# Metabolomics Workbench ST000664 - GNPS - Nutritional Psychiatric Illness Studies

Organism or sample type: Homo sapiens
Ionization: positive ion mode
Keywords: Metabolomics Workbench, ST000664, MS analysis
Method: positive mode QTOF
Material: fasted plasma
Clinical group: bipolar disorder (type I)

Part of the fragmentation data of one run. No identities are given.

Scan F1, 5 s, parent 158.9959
54.9841/111, 56.9646/50, 71.9484/116, 98.9699/999

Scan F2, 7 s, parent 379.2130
149.0227/433, 154.9334/117, 172.9419/146, 196.9471/114, 198.9551/62, 214.9529/999, 232.9689/86, 256.9691/311, 256.9982/140, 257.9720/60, 258.9611/279, 272.9708/62, 274.9129/52, 276.9800/60, 318.9671/67, 318.9902/50, 319.0033/53, 379.2106/183

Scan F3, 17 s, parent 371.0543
59.0585/999, 116.9609/323, 129.0428/103, 195.0252/922, 232.9687/297, 250.9769/110, 268.2465/251, 268.9327/68, 292.9877/512, 310.9814/233, 328.9857/202

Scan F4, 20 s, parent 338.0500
71.0337/244, 73.0308/48, 88.0596/193, 90.0565/53, 105.0844/43, 177.0327/999, 179.0292/990, 230.0321/43, 232.0312/40, 285.0287/80

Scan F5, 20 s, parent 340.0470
71.0389/126, 73.0362/77, 88.0646/140, 90.0623/62, 177.0435/306, 179.0399/999, 181.0373/337, 285.0471/56, 287.0457/82

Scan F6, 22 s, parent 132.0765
58.0625/59, 68.0471/79, 69.0669/96, 86.0536/134, 86.0939/999, 87.0499/108, 90.0522/966, 114.0578/165

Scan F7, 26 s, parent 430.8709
136.9403/877, 234.9175/999, 332.8957/735, 430.8752/92

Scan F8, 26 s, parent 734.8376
112.8957/208, 136.9409/179, 218.9437/172, 234.9152/191, 276.9001/176, 292.8759/999, 316.9221/310, 332.8928/145, 398.9193/214, 456.8855/477, 472.8569/469, 480.9258/164, 538.8862/260, 554.8607/667, 570.8427/260, 578.9044/143, 636.8571/650, 734.8418/970

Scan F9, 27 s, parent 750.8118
112.8943/129, 136.9389/130, 218.9443/139, 234.9204/146, 276.9022/121, 292.8754/999, 300.9482/96, 308.8556/152, 316.9213/252, 332.8997/149, 456.8826/135, 472.8571/582, 488.8397/117, 496.9058/147, 554.8573/464, 570.8289/582, 652.8373/492, 750.8131/822

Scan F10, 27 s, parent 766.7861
112.8955/80, 136.9406/80, 218.9430/91, 234.9163/136, 292.8766/740, 308.8522/297, 316.9240/213, 332.8941/116, 390.8519/153, 414.8952/123, 472.8585/470, 488.8330/446, 496.9040/136, 512.8769/97, 570.8340/559, 586.8114/579, 668.8140/467, 766.7879/999

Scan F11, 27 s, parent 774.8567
136.9400/171, 218.9435/245, 234.9174/288, 300.9482/270, 316.9205/922, 332.8947/233, 398.9232/308, 414.8969/268, 480.9279/367, 496.9043/785, 504.8034/54, 512.8715/180, 578.9027/548, 594.8757/901, 610.8452/66, 676.8561/75, 676.8834/334, 774.8591/999

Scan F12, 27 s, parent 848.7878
218.9420/144, 234.9157/155, 292.8781/578, 316.9260/318, 332.8914/153, 390.8578/119, 456.8888/151, 472.8573/418, 488.8274/226, 496.8996/231, 554.8577/362, 570.8354/578, 586.8035/169, 594.8643/114, 652.8268/231, 668.7999/231, 750.8120/353, 848.7891/999

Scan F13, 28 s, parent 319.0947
94.9304/117, 136.9403/595, 138.9384/999, 160.8999/47, 176.8722/40, 218.9436/256, 220.9411/451, 236.9140/247, 274.9109/116, 319.0955/942

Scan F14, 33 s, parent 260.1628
72.0840/47, 98.9761/999, 116.1064/61, 140.0030/180, 158.9972/481, 159.0343/143, 177.0080/70, 177.0445/46, 183.0790/63, 200.0237/114, 219.0600/52, 260.1644/660

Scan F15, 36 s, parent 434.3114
59.0630/97, 119.0860/389, 120.0891/262, 121.0927/66, 135.0807/157, 136.0840/101, 137.0874/45, 282.1425/50, 283.1443/62, 417.2182/999, 434.3119/644

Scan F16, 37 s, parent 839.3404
425.1356/302, 453.1670/999, 839.3386/113

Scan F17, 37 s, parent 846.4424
119.0863/113, 281.1393/67, 415.2115/999, 432.2381/419, 846.4412/169

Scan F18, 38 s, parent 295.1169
116.9681/549, 133.0655/718, 133.1030/70, 134.9813/142, 136.9396/119, 193.9151/113, 195.0368/999, 196.0386/85, 199.0355/129, 203.0881/174, 237.0847/920, 249.2242/161, 277.1107/102, 277.2047/102, 277.2157/170

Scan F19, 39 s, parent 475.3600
59.0623/999, 60.0659/163, 100.1119/46, 376.2567/532, 475.3611/594

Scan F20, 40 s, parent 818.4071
119.0860/87, 281.1366/72, 387.1796/259, 397.1939/52, 404.2067/131, 415.2112/999, 432.2361/441, 818.4149/183

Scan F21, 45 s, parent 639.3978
225.1967/999, 415.2128/96, 437.1935/68, 445.2466/73, 453.1679/94, 535.1602/102, 639.3970/416

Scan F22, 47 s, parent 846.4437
119.0858/103, 281.1382/58, 415.2109/999, 432.2377/303, 846.4396/110

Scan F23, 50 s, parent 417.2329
119.0860/999, 120.0893/656, 121.0924/180, 135.0808/121, 136.0836/79, 283.1431/41

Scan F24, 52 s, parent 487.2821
59.0622/212, 73.0771/12, 119.0847/9, 427.0074/18, 427.0178/11, 445.0358/11, 469.3246/12, 487.2823/999

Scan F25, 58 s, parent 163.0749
51.0255/66, 53.0441/43, 77.0402/739, 105.0351/999

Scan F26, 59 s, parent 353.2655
60.0460/124, 131.0878/115, 148.8924/264, 161.0945/384, 163.1510/102, 203.1065/419, 221.1201/379, 232.9274/122, 232.9803/895, 238.1376/93, 243.2166/250, 251.0009/238, 261.2236/398, 277.1799/434, 293.0051/554, 294.1970/172, 311.0116/212, 353.2699/999

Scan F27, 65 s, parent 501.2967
59.0619/132, 93.0673/20, 360.2590/99, 378.9880/81, 419.1705/245, 441.1310/22, 484.3534/46, 501.2905/999

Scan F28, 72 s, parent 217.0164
83.0517/42, 98.9752/131, 158.0135/104, 158.0610/14, 217.0192/999

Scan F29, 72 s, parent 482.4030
89.0610/101, 124.9969/131, 133.0857/188, 177.1098/155, 184.0754/999, 279.2335/52, 283.1729/801, 329.2497/63, 333.2410/42, 401.3380/230, 411.3248/226, 429.3398/318, 447.3428/307, 447.3595/244, 464.3110/114, 465.3635/707, 482.3959/940

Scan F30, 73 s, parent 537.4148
195.0334/249, 223.1721/248, 259.0765/153, 265.2165/155, 345.2908/177, 389.3340/375, 391.2854/188, 407.2783/144, 496.1766/423, 501.3988/824, 502.3823/373, 502.3989/852, 504.1131/267, 519.3967/530, 519.4180/263, 520.3924/569, 520.4035/271, 537.4108/999

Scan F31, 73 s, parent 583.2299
59.0643/107, 152.9947/28, 195.0355/346, 275.2843/38, 329.0124/56, 371.0554/251, 389.0580/182, 523.3214/88, 524.2355/70, 548.4280/72, 583.2357/999

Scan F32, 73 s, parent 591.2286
116.9681/71, 134.9783/43, 195.0362/999, 531.2418/58, 591.2198/121

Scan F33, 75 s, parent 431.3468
59.0626/814, 116.9663/76, 195.0375/181, 237.0822/270, 431.3481/999

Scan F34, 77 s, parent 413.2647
59.0647/18, 133.0943/24, 135.1226/24, 146.8797/25, 148.8895/25, 195.0351/14, 232.9820/191, 250.9934/106, 293.0049/261, 311.0146/123, 321.2202/37, 353.0452/29, 395.2862/31, 396.3138/31, 413.2610/999

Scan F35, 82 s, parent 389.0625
116.9681/260, 134.9789/49, 195.0366/999, 371.0535/190

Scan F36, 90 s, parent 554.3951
184.0737/536, 413.2607/41, 496.3388/999, 519.4020/91, 537.4067/66, 554.3875/214

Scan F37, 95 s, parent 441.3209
59.0628/689, 89.0604/136, 121.0698/243, 133.0853/229, 149.0986/54, 177.1128/99, 181.1522/60, 209.1192/161, 214.9501/65, 227.1290/67, 247.1983/117, 291.2205/76, 312.1309/105, 315.1786/490, 364.2045/142, 383.3135/58, 424.3278/122, 441.3163/999

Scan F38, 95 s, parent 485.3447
121.0641/58, 165.0910/159, 177.1087/106, 195.0330/49, 261.1203/185, 263.1240/57, 291.2335/205, 359.2060/270, 425.1534/331, 426.1468/73, 427.0096/73, 432.3586/71, 443.1768/223, 450.3621/150, 467.3545/152, 467.3987/95, 468.3756/153, 485.3453/999

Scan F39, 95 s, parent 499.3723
59.0620/265, 104.1084/119, 105.1103/76, 125.0001/116, 184.0728/999, 185.0756/704, 186.0771/656, 187.0795/256, 195.0281/41, 260.1164/48, 373.9749/57, 463.2825/85, 481.3307/252, 481.3469/65

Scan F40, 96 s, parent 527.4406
59.0620/246, 104.1062/12, 181.0297/11, 184.0692/48, 217.0118/17, 239.1348/24, 327.2018/82, 328.2018/11, 328.2150/43, 328.2342/14, 527.4375/999

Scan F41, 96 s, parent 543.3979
59.0642/65, 104.1061/35, 146.9796/11, 217.0131/57, 349.1750/102, 349.1971/17, 483.2625/20, 484.2550/168, 490.4115/21, 518.3105/21, 518.3315/14, 526.1949/14, 543.3958/999

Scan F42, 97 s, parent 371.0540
59.0630/312, 88.9351/53, 116.9671/357, 134.9766/151, 195.0367/865, 227.1257/252, 228.1319/452, 292.9992/96, 295.0035/160, 310.9935/312, 329.0151/338, 371.0546/999

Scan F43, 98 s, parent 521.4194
86.0980/71, 104.1092/257, 105.1114/115, 116.9688/63, 124.9990/103, 166.0615/79, 184.0735/960, 185.0764/215, 195.0355/468, 245.2298/53, 391.3630/77, 461.2605/59, 462.2537/174, 485.4037/100, 503.3226/470, 503.4117/290, 521.4183/999

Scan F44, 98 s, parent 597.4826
59.0635/87, 104.1069/112, 184.0742/28, 459.2530/60, 478.2598/31, 479.2520/31, 497.3387/58, 498.3451/82, 513.1884/32, 518.3177/56, 534.2875/89, 535.2878/205, 537.2795/49, 537.3053/41, 561.4148/25, 579.4379/25, 580.1669/67, 597.4756/999

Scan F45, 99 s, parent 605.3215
59.0619/56, 184.0719/98, 217.0158/95, 305.2483/42, 306.2545/81, 411.0493/50, 529.3484/74, 546.3551/154, 547.3562/999, 588.4247/207, 603.5075/58, 605.3210/804

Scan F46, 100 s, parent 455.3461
59.0630/242, 198.0705/12, 261.1273/46, 313.2745/57, 314.2770/199, 314.2978/15, 349.1778/31, 402.3425/16, 437.2897/34, 455.3477/999

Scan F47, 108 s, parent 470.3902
89.0608/92, 90.0670/23, 133.0855/112, 134.0881/56, 135.0902/29, 177.1146/41, 178.1133/20, 179.1177/35, 283.1761/122, 284.1775/233, 285.1793/308, 362.2224/35, 370.7350/32, 416.3627/75, 434.3734/87, 452.3867/19, 453.3717/247, 470.3947/999

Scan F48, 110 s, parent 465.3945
59.0626/216, 149.0952/19, 163.1503/28, 167.1010/23, 187.1477/23, 205.1573/31, 206.1615/27, 223.1714/151, 224.1716/63, 235.1486/44, 394.3312/28, 402.3436/29, 412.3146/20, 412.3360/76, 430.3368/110, 447.3399/30, 448.3522/280, 465.3889/999

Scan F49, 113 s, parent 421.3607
59.0627/316, 195.0423/21, 214.9581/22, 256.9667/50, 257.0108/25, 294.2864/32, 300.9915/27, 314.0199/23, 320.1932/23, 320.2086/23, 326.0460/75, 338.9624/32, 368.3317/42, 386.3382/72, 403.3195/24, 404.2311/36, 412.7511/21, 421.3645/999

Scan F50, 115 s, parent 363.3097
59.0624/94, 89.0613/261, 133.0838/371, 149.0234/40, 177.1163/79, 195.1225/687, 242.9553/79, 243.0004/53, 303.2179/858, 328.2613/92, 346.0104/173, 346.0201/47, 363.3082/999

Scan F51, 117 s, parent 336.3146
89.0612/272, 133.0849/101, 151.0968/999, 319.2865/475, 336.3158/313

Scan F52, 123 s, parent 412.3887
59.0624/999, 100.1105/41, 217.0170/173, 218.0244/119, 293.0061/70, 352.0498/44, 395.2179/47, 412.3890/939

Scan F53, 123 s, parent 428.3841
59.0633/500, 88.0808/22, 109.1014/36, 133.0896/27, 184.0725/47, 196.1002/49, 271.1425/38, 271.1520/103, 307.1918/81, 346.0165/22, 369.2120/67, 375.3388/67, 393.2913/69, 393.3357/149, 411.3102/387, 411.3373/141, 428.3833/999

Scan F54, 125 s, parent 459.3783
59.0626/298, 316.1823/21, 319.1833/65, 459.3793/999

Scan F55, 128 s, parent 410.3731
59.0630/545, 149.0242/168, 261.1474/29, 375.2565/29, 393.2293/66, 393.3161/22, 410.3749/999

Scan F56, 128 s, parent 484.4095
89.0613/69, 90.0650/19, 133.0872/88, 134.0882/39, 135.0912/25, 177.1151/32, 178.1149/20, 179.1167/26, 283.1756/115, 284.1801/227, 285.1802/325, 467.3848/157, 484.4104/999

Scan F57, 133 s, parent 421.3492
89.0613/243, 133.0878/313, 177.1131/91, 198.9555/97, 239.1474/999, 256.9614/44, 275.0069/296, 326.0381/74, 404.1592/111

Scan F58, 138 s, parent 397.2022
119.0862/519, 129.0605/50, 135.0809/94, 149.0225/167, 150.0287/81, 198.1310/83, 250.0804/105, 263.1377/186, 295.1939/303, 295.2094/89, 296.2021/999, 313.2079/65, 314.2106/177, 356.2122/178, 374.2311/64, 380.2174/115, 380.3288/225, 397.2007/880

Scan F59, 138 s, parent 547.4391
146.9829/228, 232.9852/53, 324.9060/94, 341.3055/191, 342.3112/371, 397.3062/113, 415.3220/50, 427.0072/128, 433.3482/65, 487.2830/90, 488.2831/999, 489.2177/123, 489.2352/73, 529.4311/87, 531.2805/75

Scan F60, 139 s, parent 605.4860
59.0627/143, 74.0999/8, 184.0704/9, 195.0285/13, 203.0884/10, 217.0182/86, 411.0512/64, 411.2335/41, 488.2774/10, 504.2019/50, 532.2825/26, 545.3751/16, 546.3627/10, 547.3568/112, 570.4371/21, 588.4074/38, 605.4832/999

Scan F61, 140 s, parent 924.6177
195.1237/352, 217.0209/91, 377.3287/605, 394.3520/999, 411.0462/194, 412.0475/60, 531.2667/61, 668.2484/107, 668.3792/66, 924.6288/231

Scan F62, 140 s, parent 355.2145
295.1950/999, 313.2014/170

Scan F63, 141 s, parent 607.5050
59.0625/149, 232.9813/298, 351.0535/219, 351.2272/115, 413.2724/105, 433.2475/138, 487.2805/152, 487.3182/184, 488.2890/206, 489.2237/999, 511.3135/150, 547.2797/468, 547.3541/792, 549.3441/247, 554.4291/156, 572.4376/194, 590.4449/283, 607.4965/874

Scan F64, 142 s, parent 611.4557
279.2335/92, 280.2359/78, 295.1938/999, 313.2042/210, 355.2177/116, 404.3560/54, 491.2315/42, 551.4330/863, 558.4623/210, 576.4683/358, 594.4761/346, 611.4554/304

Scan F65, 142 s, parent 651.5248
59.0626/124, 184.0737/459, 185.0766/82, 457.3257/22, 489.2348/19, 547.2682/21, 607.3874/42, 651.5261/999

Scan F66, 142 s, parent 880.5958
119.0865/82, 333.3000/74, 350.3272/135, 397.2030/68, 411.1720/41, 531.2733/999, 548.2980/489, 880.5959/144

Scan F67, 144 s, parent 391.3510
57.0738/38, 59.0627/688, 116.9679/59, 149.0238/649, 167.0345/149, 195.0281/29, 195.0404/109, 196.0403/126, 197.0390/127, 217.0198/83, 232.9879/64, 279.1579/79, 331.0493/166, 331.1484/53, 356.2968/53, 373.0622/105, 374.3059/49, 391.3539/999

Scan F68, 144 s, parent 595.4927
279.2333/134, 293.2477/54, 375.3636/103, 391.3563/143, 401.1931/379, 405.3726/153, 421.3719/66, 429.3681/61, 435.3433/207, 477.3995/96, 535.1837/188, 541.4488/78, 542.4611/88, 559.4744/640, 560.4767/508, 577.4800/999, 578.4832/130, 595.4843/779

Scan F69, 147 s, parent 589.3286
59.0631/144, 395.0748/11, 531.2711/13, 589.3246/999

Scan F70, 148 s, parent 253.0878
59.0633/368, 116.9683/689, 134.9791/58, 195.0368/999, 253.0906/109

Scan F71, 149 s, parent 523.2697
59.0634/214, 133.1027/11, 184.0741/120, 235.1506/49, 237.0870/11, 237.1772/15, 331.1454/41, 403.2115/115, 463.2238/50, 469.3921/26, 487.4193/16, 505.3416/27, 505.4039/25, 505.4230/55, 505.4495/38, 506.3639/48, 521.5922/22, 523.2708/999

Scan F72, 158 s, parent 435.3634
89.0601/172, 98.9845/54, 104.9897/92, 133.0856/377, 195.0394/447, 232.9833/82, 239.1492/999, 241.0978/63, 253.0930/86, 314.9866/184, 353.2695/724, 375.0051/183, 375.0242/78, 381.3217/105, 399.3247/54, 400.3379/189, 417.3480/276

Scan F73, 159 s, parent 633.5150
59.0627/174, 119.0842/7, 195.0380/8, 335.2044/11, 353.2039/40, 355.2109/24, 355.2294/46, 371.2121/8, 531.2723/8, 534.2974/15, 548.3676/15, 573.2937/10, 615.4911/21, 616.4211/8, 616.4807/10, 631.4955/8, 633.5184/999

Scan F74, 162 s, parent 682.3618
184.0754/9, 337.0313/9, 525.1692/14, 525.1921/9, 581.2424/114, 622.3325/29, 637.3015/201, 682.3599/999
